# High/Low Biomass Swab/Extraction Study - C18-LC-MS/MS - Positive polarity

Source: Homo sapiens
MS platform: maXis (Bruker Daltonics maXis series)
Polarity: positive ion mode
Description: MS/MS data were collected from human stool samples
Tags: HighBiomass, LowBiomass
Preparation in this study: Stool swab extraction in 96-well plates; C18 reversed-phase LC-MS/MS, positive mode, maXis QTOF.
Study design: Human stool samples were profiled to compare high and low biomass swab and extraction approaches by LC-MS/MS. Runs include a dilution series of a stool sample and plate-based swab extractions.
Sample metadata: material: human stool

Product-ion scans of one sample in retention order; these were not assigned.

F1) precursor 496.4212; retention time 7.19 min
          MZ           RA
    250.2296         0.69
    251.1267         1.00
    261.1277         0.61
    267.1632         0.95
    351.2462         0.90
    356.2382         0.61
    407.1726         0.61
    460.2286         0.63
    479.3931         0.63
    493.2724         0.62

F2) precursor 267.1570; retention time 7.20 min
          MZ           RA
    106.0478         0.21
    109.0996         0.22
    133.0976         0.14
    186.1123         0.36
    187.1059         0.16
    200.8578         0.16
    203.1466         0.15
    249.1489         0.29
    251.2684         0.17
    267.1577         1.00

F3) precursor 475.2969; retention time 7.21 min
          MZ           RA
    108.0865         0.43
    121.0193         0.41
    171.0688         0.37
    251.0667         0.36
    308.1039         0.37
    337.0943         0.37
    363.1702         0.63
    419.2353         0.61
    472.8190         0.43
    475.2975         1.00

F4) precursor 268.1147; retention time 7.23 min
          MZ           RA
     80.0233         0.24
    172.0944         0.24
    173.0995         0.21
    186.1145         1.00
    197.1640         0.26
    203.1353         0.23
    229.2154         0.34
    249.1450         0.25
    260.0676         0.22
    268.1179         0.62

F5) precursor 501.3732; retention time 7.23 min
          MZ           RA
    108.0844         0.10
    111.0814         0.10
    218.1170         0.11
    233.0790         0.10
    240.0817         0.11
    259.1258         0.10
    267.1636         0.10
    315.9863         0.10
    348.1973         0.09
    501.3724         1.00

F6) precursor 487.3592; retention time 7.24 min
          MZ           RA
    133.1045         0.19
    251.1455         0.24
    254.1046         0.23
    255.1026         0.18
    261.1086         0.24
    311.2998         0.19
    435.8060         0.18
    444.7711         0.20
    485.3535         0.21
    487.3552         1.00

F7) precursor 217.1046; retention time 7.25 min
          MZ           RA
    148.9286         0.15
    158.0852         0.18
    158.1363         0.16
    163.1432         0.20
    172.1028         0.20
    174.1012         0.25
    175.1022         0.17
    193.2446         0.14
    212.2115         0.16
    217.1060         1.00

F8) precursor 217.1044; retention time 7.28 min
          MZ           RA
    112.0642         0.15
    145.0718         0.13
    156.8188         0.21
    158.0812         0.13
    166.1073         0.17
    174.1011         0.15
    177.0808         0.11
    199.1622         0.17
    213.1567         0.17
    217.1040         1.00

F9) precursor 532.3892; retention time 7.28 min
          MZ           RA
    115.0749         0.56
    117.0901         1.00
    137.1067         0.66
    157.1277         0.50
    175.1329         0.54
    204.1521         0.58
    254.0976         0.71
    263.0901         0.55
    349.2590         0.62
    367.0434         0.55

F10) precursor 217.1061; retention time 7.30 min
          MZ           RA
     85.0679         0.12
    101.0949         0.09
    115.9618         0.10
    152.0432         0.10
    157.0331         0.07
    158.0809         0.11
    174.1117         0.09
    217.1060         1.00

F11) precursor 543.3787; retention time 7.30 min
          MZ           RA
    117.0922         0.58
    133.0885         0.63
    175.1332         0.92
    186.1245         1.00
    206.1473         0.71
    215.1406         0.56
    267.1628         1.00
    307.1395         0.58
    454.3274         0.55
    541.4976         0.90

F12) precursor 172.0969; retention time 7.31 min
          MZ           RA
    116.9617         0.23
    172.0963         1.00
